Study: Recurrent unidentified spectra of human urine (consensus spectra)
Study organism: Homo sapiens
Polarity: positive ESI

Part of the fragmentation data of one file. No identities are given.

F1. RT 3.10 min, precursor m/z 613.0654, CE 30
208.0283 5
250.0389 2
278.0339 6
285.9696 12
303.9801 100
304.0478 2
306.0288 9
321.9907 31
366.0499 7
384.0605 7
437.0330 27

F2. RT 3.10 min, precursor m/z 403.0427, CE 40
218.0088 3
257.0197 24
275.0303 100
289.0459 3
339.0365 3

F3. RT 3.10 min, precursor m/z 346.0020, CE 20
242.9937 3
257.0199 3
285.9698 10
303.9803 100
321.9910 37
322.9511 7
346.0021 8

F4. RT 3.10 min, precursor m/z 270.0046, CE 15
190.0477 100
195.0767 4
270.0045 6

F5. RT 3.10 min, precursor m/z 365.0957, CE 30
155.0566 2
183.0515 100
208.0284 3
242.0096 5
242.9937 7
281.0000 3

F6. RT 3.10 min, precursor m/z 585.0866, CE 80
56.9649 75
74.9755 7
97.9914 5
113.9864 21
116.0021 11
131.9969 14
134.0125 6
143.0130 8
156.0082 15
168.0081 5
174.0188 14
181.9874 8
184.0031 9
187.0027 5
196.9771 4
198.0061 3
199.9980 23
202.0137 13
211.0139 4
213.0294 3
218.0085 30
220.0239 6
220.9983 3
229.0243 4
236.0188 3
239.0088 22
257.0194 100
275.0300 31

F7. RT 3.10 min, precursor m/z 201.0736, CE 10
158.9883 2
160.9646 1
182.9995 1
201.0736 100

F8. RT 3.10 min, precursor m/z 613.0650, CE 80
56.9649 25
84.9599 3
97.9915 8
98.9755 3
116.0021 17
128.9861 4
134.0126 14
144.9809 7
146.9755 8
152.9860 4
162.9914 5
164.9860 44
170.9966 6
179.9969 14
180.9810 5
182.9966 72
188.0021 11
196.0280 3
198.0075 20
198.9916 14
201.0072 5
206.0126 37
208.0282 37
224.0231 92
226.0388 14
228.0178 3
242.0337 100
260.0441 5

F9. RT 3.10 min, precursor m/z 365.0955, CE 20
183.0514 100

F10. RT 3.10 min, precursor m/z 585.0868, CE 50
199.9980 3
220.9989 2
239.0088 22
257.0194 100
275.0300 33
321.0254 6
339.0356 2
351.0361 4
364.0314 3
403.0426 3

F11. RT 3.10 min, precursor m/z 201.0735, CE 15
156.9827 1
158.9882 9
160.9647 1
177.9568 1
178.9754 1
182.9993 1
201.0736 100

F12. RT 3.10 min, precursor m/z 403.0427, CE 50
56.9649 4
131.9969 2
143.0129 3
161.0235 2
174.0187 4
199.9980 2
205.0134 3
218.0086 9
220.0242 2
236.0192 4
257.0195 24
275.0301 100
289.0457 2

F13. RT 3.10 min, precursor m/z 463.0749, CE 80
56.9649 100
74.9754 9
84.0810 7
92.9859 3
97.9913 3
113.9864 22
116.0020 12
116.9661 5
131.9969 13
134.0124 7
143.0127 7
156.0081 15
174.0186 16
181.9872 7
184.0028 10
186.0187 2
196.9770 4
199.9978 19
202.0137 11
218.0085 29
220.0240 7
229.0244 3
239.0090 17
257.0194 73
275.0300 26
280.9991 2

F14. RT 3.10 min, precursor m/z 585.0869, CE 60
56.9650 3
143.0129 4
156.0082 2
174.0187 2
181.9874 2
187.0028 2
199.9980 7
218.0086 5
220.9982 2
239.0089 23
257.0194 100
275.0300 32

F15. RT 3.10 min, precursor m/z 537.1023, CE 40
124.0506 4
167.0564 4
223.0141 18
241.0247 100
257.0195 3
259.0353 39
328.0471 7
345.0736 5
346.0572 49
364.0678 10
371.0511 20
389.0625 13

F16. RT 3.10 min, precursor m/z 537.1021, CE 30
167.0564 6
205.0053 2
241.0247 19
259.0355 16
328.0469 4
345.0732 7
346.0574 42
364.0678 14
371.0520 84
389.0624 100

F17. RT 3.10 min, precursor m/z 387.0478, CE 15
205.0061 1
205.0335 7
221.0012 1
229.1185 2
257.0189 1
299.0416 1
335.0414 1
348.0366 2
361.0685 1
362.0519 3
366.0469 1
380.0630 1
387.0474 100

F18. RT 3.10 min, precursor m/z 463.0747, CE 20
403.0424 100
421.0529 50
422.0135 8

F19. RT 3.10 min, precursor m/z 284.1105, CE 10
89.0596 1
114.0661 1
133.0858 1
172.1332 1
267.0040 1
284.1105 100

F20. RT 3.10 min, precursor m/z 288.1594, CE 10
288.1595 100

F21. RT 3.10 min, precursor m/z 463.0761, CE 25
239.0095 3
257.0199 14
275.0304 4
321.0263 3
346.0212 3
351.0370 5
364.0323 7
369.0473 3
403.0432 100
421.0537 34
422.0145 8

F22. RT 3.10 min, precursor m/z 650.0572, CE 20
183.0515 14
285.9699 7
291.9865 15
303.9802 58
321.9908 22
388.0572 38
406.0675 13
468.0138 100
486.0242 17

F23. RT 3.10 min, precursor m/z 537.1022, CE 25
126.0548 4
167.0559 5
200.1392 9
205.0329 3
228.1341 7
241.0243 3
346.0568 10
371.0515 100
389.0615 63

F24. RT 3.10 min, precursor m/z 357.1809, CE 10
240.1339 1
357.1810 100

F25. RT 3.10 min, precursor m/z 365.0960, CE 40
126.0302 5
144.9811 2
155.0567 9
183.0517 100
208.0285 11
214.9989 3
226.0392 4
242.9940 25
261.0045 5
281.0001 5

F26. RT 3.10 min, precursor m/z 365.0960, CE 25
183.0517 100
189.0762 3
208.0285 29
226.0391 12
242.0100 17
242.9940 10
245.0925 3
250.0392 10
262.0390 5
278.0341 22
281.0000 2
285.0158 2
296.0445 3
306.0292 5
322.9508 7

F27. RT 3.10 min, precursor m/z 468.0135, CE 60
56.9649 3
97.9915 3
116.0020 7
134.0125 6
150.0551 4
164.9860 10
179.9970 10
180.9809 4
182.9966 16
184.0044 2
188.0020 5
196.0282 2
198.0074 11
198.9915 10
206.0126 22
222.0073 4
224.0231 81
240.0180 3
242.0337 100
257.0193 12
260.0442 4
275.0299 5

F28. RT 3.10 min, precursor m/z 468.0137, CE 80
56.9649 45
97.9915 11
116.0020 23
134.0126 22
146.9754 10
150.0549 2
152.9859 7
164.9860 58
165.9937 2
170.9965 7
179.9969 9
180.9808 3
182.9966 100
184.0040 4
188.0021 8
196.0278 2
198.0075 16
198.9915 7
201.0070 8
206.0125 28
218.0084 3
224.0231 46
242.0336 48
257.0193 6
260.0440 2

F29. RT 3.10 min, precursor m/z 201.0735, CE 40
56.9650 2
80.9452 2
98.9558 2
114.9484 5
115.9824 14
116.9664 12
131.9741 2
132.9589 5
132.9696 8
140.9776 6
158.9881 100

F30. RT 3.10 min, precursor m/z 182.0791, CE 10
119.9732 2
136.0759 1
137.9836 1
158.9884 1
163.9630 2
164.0709 2
165.0548 1
182.0792 100

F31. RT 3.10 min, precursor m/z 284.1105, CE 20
89.0595 1
114.0660 2
125.0231 1
133.0857 1
154.0683 1
164.9203 1
169.0606 1
284.1105 100

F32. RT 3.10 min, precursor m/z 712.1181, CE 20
226.0015 5
226.9993 69
245.0099 4
268.0121 4
269.0100 10
281.0100 3
282.9892 3
297.0054 3
384.0235 11
385.0215 100
402.0339 5
403.0324 26
536.0856 4

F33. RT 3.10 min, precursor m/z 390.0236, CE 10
208.0143 1
241.9961 3
390.0246 100

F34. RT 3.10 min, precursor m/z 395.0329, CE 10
167.0562 2
205.0329 1
219.0375 2
377.0701 3
377.1245 1
395.0326 100

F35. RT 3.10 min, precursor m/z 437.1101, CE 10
211.0764 2
229.0864 3
254.9934 1
255.0656 4
273.0044 1
273.0764 12
377.0048 3
393.1194 7
395.0151 2
409.0534 1
419.0010 2
437.1097 100

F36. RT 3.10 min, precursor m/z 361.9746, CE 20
133.0610 3
187.1079 4
201.1238 4
212.0013 5
237.9804 3
239.0120 24
239.9959 29
257.0225 20
264.9913 16
282.0179 58
283.0018 3
298.0134 3
300.0285 18
301.9422 13
319.9529 100
333.9681 3
337.9637 6
361.9749 17

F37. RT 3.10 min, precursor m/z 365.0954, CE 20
183.0511 100
184.0549 4
190.0862 12
200.0230 2
201.0069 2

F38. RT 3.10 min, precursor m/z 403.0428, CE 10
183.0516 1
221.0014 1
221.0284 1
403.0432 100

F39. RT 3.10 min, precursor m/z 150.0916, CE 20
126.0552 1
150.0916 100

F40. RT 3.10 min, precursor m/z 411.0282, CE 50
124.0504 3
136.0756 3
139.9821 3
149.0459 16
183.0515 5
221.0148 10
221.9986 3
237.0100 4
246.9941 15
249.0096 3
255.0204 10
264.0208 10
265.0048 100
278.0359 3
280.9997 6
288.0208 3
290.0000 23
290.0366 8
391.0689 6
409.0794 2

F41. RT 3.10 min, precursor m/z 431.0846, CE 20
167.0564 4
208.9533 3
283.0468 5
301.0572 2
346.0576 4
361.0272 2
371.0524 100
389.0629 95
390.0236 33
407.0741 2
408.0340 4

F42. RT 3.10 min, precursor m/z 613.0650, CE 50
179.9969 6
180.9810 3
196.0283 3
198.0076 3
198.9914 6
206.0126 11
208.0283 28
222.0075 25
224.0231 79
226.0388 10
236.0233 2
240.0181 18
242.0338 100
249.0548 3
250.0388 7
260.0443 4
262.0384 3
278.0336 12
285.9693 9
303.9799 66
321.9906 18

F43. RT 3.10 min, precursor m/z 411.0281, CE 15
183.0516 7
235.1080 5
352.0594 1
367.0354 1
385.0486 9
393.0643 5
411.0278 100

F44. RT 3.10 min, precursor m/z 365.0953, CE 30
155.0558 2
183.0508 100
184.0546 4
190.0858 9

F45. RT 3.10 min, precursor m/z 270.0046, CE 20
190.0478 100
195.0766 4

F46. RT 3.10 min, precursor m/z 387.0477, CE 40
56.9649 2
70.0653 3
124.0508 6
143.0129 4
199.9982 6
205.0040 2
211.1159 2
218.0086 3
222.9722 2
223.0140 17
239.0090 15
241.0247 100
257.0196 77
259.0354 41
259.0523 9
275.0303 30
305.0310 5
335.0399 2
335.0602 3
353.0702 4
362.0522 2

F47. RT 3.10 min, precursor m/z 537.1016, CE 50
56.9647 3
86.0961 3
124.0504 4
126.0546 2
167.0560 3
223.0137 18
241.0243 100
255.0403 2
257.0190 4
259.0349 46
346.0566 10
364.0681 2

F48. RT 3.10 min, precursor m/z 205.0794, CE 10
144.9922 2
163.0028 1
205.0795 100

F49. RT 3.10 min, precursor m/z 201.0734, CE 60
51.9401 3
55.9345 2
56.9649 5
72.9372 5
80.9452 12
90.9478 7
98.9558 5
114.9485 3
115.9823 10
116.9663 100
130.9820 3
132.9588 9
132.9695 2
140.9774 2
158.9880 35

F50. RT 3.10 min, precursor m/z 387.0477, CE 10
205.0334 5
229.1184 1
387.0474 100

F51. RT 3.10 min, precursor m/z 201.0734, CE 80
51.9401 4
55.9345 4
56.9649 6
61.9506 7
63.9424 6
67.9350 4
68.9429 3
72.9372 6
80.9452 16
90.9478 7
98.9557 11
114.9483 2
115.9822 4
116.9662 100
130.9818 2
132.9588 3
158.9882 3
